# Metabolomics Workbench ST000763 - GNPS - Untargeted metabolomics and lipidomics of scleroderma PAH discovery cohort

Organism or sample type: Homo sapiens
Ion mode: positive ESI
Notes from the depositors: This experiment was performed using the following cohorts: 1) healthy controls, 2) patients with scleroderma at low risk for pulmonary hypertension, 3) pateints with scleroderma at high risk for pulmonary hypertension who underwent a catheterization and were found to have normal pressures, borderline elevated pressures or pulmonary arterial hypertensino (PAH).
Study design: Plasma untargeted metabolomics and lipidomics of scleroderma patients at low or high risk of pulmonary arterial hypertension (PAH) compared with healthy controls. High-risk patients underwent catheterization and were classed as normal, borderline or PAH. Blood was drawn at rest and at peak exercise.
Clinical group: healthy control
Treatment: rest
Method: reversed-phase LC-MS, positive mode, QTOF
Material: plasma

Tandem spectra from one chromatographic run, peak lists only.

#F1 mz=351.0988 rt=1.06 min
159.117 2
193.062 3
196.142 4
197.125 4
201.126 3
291.146 3
309.187 11
319.188 3
319.220 12
351.099 100

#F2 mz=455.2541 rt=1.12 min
59.063 48
88.111 2
395.353 2
419.358 2
455.252 100

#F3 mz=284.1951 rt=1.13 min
98.985 100
155.047 27
211.109 31
267.172 67
284.194 3

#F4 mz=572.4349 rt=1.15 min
125.000 3
184.073 100
219.174 7
239.162 5
306.251 4
415.258 3
519.405 9
537.417 8
555.413 23
572.439 60

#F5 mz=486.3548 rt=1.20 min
88.114 40
100.113 17
387.188 15
399.256 18
405.371 38
415.360 38
433.369 58
451.381 23
469.387 47
486.352 100

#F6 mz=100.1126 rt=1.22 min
53.041 3
55.057 100
83.087 80
100.114 91

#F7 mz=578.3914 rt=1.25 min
184.073 15
502.328 7
520.339 100
578.393 14

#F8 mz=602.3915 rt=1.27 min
184.073 11
526.325 5
544.339 100
602.387 15

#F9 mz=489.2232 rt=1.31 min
59.063 26
119.086 5
120.089 3
133.065 5
249.112 5
250.115 6
416.213 10
431.173 4
472.277 13
489.228 100

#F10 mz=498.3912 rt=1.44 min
86.098 4
104.107 5
125.000 5
184.073 100
185.076 46
186.078 37
480.334 19
481.373 3

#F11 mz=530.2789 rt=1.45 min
100.113 23
269.229 5
389.268 100
431.174 7
459.244 5
471.249 39
477.395 6
485.290 9
513.285 6
518.320 9

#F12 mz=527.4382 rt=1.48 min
59.064 22
104.111 3
184.075 3
386.274 3
467.141 4
468.262 3
469.146 2
478.259 2
510.321 7
527.444 100

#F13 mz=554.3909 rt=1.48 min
184.073 19
478.328 7
496.339 100
554.394 13

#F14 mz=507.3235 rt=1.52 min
104.106 4
184.073 11
313.272 3
447.172 2
459.246 16
462.277 4
478.327 8
490.222 5
496.338 53
507.326 100

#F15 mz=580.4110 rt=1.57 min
184.072 39
496.333 4
497.336 6
504.343 5
522.355 100
563.330 6

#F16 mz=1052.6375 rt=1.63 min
496.338 100
518.320 21
519.322 5
544.335 4
1021.625 4
1052.632 89

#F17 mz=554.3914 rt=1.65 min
184.073 13
478.328 7
496.339 100
554.392 14

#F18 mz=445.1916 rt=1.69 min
223.051 14
241.057 2
257.037 2
271.203 3
279.114 7
297.128 3
333.063 7
335.172 7
389.129 27
445.190 100

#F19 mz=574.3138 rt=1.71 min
119.086 26
184.073 5
271.136 5
289.144 6
421.205 19
423.222 16
539.281 7
557.292 100
574.319 55

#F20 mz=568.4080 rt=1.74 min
100.113 4
184.073 32
492.349 4
509.259 9
510.353 100
568.406 19

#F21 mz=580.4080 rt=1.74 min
184.073 11
504.342 7
522.354 100
580.406 14

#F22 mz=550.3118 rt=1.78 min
59.063 8
119.088 15
133.066 4
184.074 100
237.164 13
309.131 8
435.172 21
491.223 11
533.292 40
533.390 6

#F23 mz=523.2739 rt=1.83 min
59.064 5
86.097 4
104.108 23
105.111 6
125.000 6
184.073 100
185.077 27
340.294 5
505.348 57

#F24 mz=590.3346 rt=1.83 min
100.112 4
183.038 4
184.072 4
229.001 18
379.108 5
435.170 75
473.265 3
491.230 18
532.339 6
590.335 100

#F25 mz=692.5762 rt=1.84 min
100.113 11
184.073 5
439.357 7
499.380 3
552.324 5
575.474 3
593.462 2
632.427 6
634.404 10
692.580 100

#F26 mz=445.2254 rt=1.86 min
109.042 3
147.115 2
225.070 5
239.059 6
337.199 5
385.220 15
385.241 3
401.233 11
404.182 2
445.228 100

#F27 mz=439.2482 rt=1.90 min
135.081 4
319.195 100
379.216 20
439.246 32

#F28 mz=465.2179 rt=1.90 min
213.052 25
220.124 28
225.068 12
235.148 100
237.165 27
259.012 38
281.110 14
313.133 19
331.147 50
448.352 30

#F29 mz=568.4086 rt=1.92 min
184.073 12
492.342 7
510.354 100
568.408 15

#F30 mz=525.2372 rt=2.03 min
184.072 13
185.078 4
198.089 3
391.162 2
443.329 4
465.164 1
465.190 4
489.422 3
507.430 2
525.238 100

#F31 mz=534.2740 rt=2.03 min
244.997 4
321.028 6
377.092 18
433.154 100
478.207 4
489.220 6
534.276 62

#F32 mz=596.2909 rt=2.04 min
88.075 1
88.113 33
184.071 2
280.232 1
560.471 5
561.483 2
578.488 9
579.159 4
579.495 2
596.288 100

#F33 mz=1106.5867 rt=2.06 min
531.272 21
576.330 100
618.376 10
1106.598 11

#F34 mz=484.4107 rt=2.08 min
89.061 5
133.087 7
134.090 3
179.116 3
283.175 11
284.179 20
285.179 26
449.363 3
467.382 19
484.411 100

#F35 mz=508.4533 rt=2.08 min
88.114 15
104.108 38
184.074 21
323.033 15
378.094 34
379.096 59
434.158 16
435.159 63
491.221 100
508.451 23

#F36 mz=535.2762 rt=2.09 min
244.999 5
321.028 6
377.091 8
378.095 14
433.152 34
434.157 100
479.211 5
490.220 6
535.275 90

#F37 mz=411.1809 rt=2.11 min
105.070 4
133.066 60
277.105 4
296.187 18
304.693 3
310.171 20
351.229 7
370.218 3
394.238 3
411.178 100

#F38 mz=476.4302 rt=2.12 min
100.113 24
195.119 3
295.195 13
296.198 29
356.213 10
356.251 7
393.222 4
420.244 3
459.273 3
476.431 100

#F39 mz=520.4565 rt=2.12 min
100.113 17
184.073 12
239.146 4
313.122 6
447.197 11
449.376 4
502.336 8
502.397 7
503.258 34
520.456 100

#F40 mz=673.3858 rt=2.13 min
89.062 11
133.086 24
143.118 67
143.154 51
177.113 16
416.259 14
459.281 62
460.282 100
553.431 13
656.500 20

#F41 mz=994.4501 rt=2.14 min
377.091 17
433.153 36
489.217 100
506.241 35
865.302 14
921.355 7
977.417 9
994.449 48

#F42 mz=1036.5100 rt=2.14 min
119.086 4
397.201 7
411.178 4
531.273 100
548.300 45
1036.507 38

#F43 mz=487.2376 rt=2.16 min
149.035 1
151.050 4
217.099 13
235.109 25
281.069 21
431.177 1
444.254 1
446.120 2
469.239 1
487.236 100

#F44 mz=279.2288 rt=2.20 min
98.976 82
149.023 100
158.996 41
159.033 53
173.052 6
201.046 62
205.086 10
219.019 7
219.055 17
219.089 18

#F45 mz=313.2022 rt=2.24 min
91.055 46
149.023 52
205.085 18
239.070 5
254.146 3
271.139 4
295.194 100
296.207 5

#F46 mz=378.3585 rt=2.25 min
100.113 4
151.095 10
201.049 5
279.093 25
295.180 5
296.196 10
333.296 5
361.203 4
361.267 7
378.358 100

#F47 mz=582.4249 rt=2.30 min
184.073 10
506.359 7
524.370 100
582.424 15

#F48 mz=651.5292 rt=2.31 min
59.062 12
184.073 81
185.078 18
308.270 3
524.368 3
593.495 7
634.319 5
634.364 7
651.528 100

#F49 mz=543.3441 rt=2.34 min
104.108 6
328.207 1
329.208 2
341.307 3
447.217 2
459.216 3
506.293 2
506.363 10
513.805 6
543.346 100

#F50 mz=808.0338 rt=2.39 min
487.279 19
546.352 100
547.356 3
808.032 32

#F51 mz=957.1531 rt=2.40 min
104.107 5
487.278 6
493.350 3
546.352 37
547.353 6
616.185 3
617.182 5
816.013 16
816.521 3
957.144 100

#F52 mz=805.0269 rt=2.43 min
459.215 6
487.264 4
491.788 2
500.794 4
521.278 2
522.315 21
546.350 4
745.480 3
746.494 4
805.023 100

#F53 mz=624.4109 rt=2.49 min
59.063 17
184.073 2
504.301 2
525.368 3
526.291 1
564.327 2
589.442 3
606.472 2
607.491 2
624.410 100

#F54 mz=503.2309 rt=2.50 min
147.019 13
175.012 6
223.189 5
241.053 7
321.027 36
323.223 3
377.092 100
433.153 36
447.177 4
503.234 71

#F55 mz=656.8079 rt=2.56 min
525.179 9
527.184 8
581.241 34
582.242 12
583.250 40
637.306 92
639.312 100
640.314 22
654.331 15
656.809 34

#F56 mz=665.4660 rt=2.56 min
100.113 79
184.074 77
185.074 19
581.233 61
582.243 24
605.222 20
605.419 44
637.308 100
638.310 78
655.339 23

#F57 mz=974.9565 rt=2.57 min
581.242 12
637.305 100
638.309 12
639.311 6
640.309 4
654.329 21
655.334 4
659.288 69
660.284 4
974.956 74

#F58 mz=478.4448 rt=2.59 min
88.083 2
88.113 77
418.191 4
478.446 100

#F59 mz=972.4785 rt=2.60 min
581.244 18
637.305 100
638.313 9
654.333 40
972.483 28

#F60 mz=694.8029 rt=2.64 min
59.063 50
100.112 10
525.176 7
579.534 100
581.244 40
637.304 96
654.319 6
656.281 23
686.289 26
694.803 55
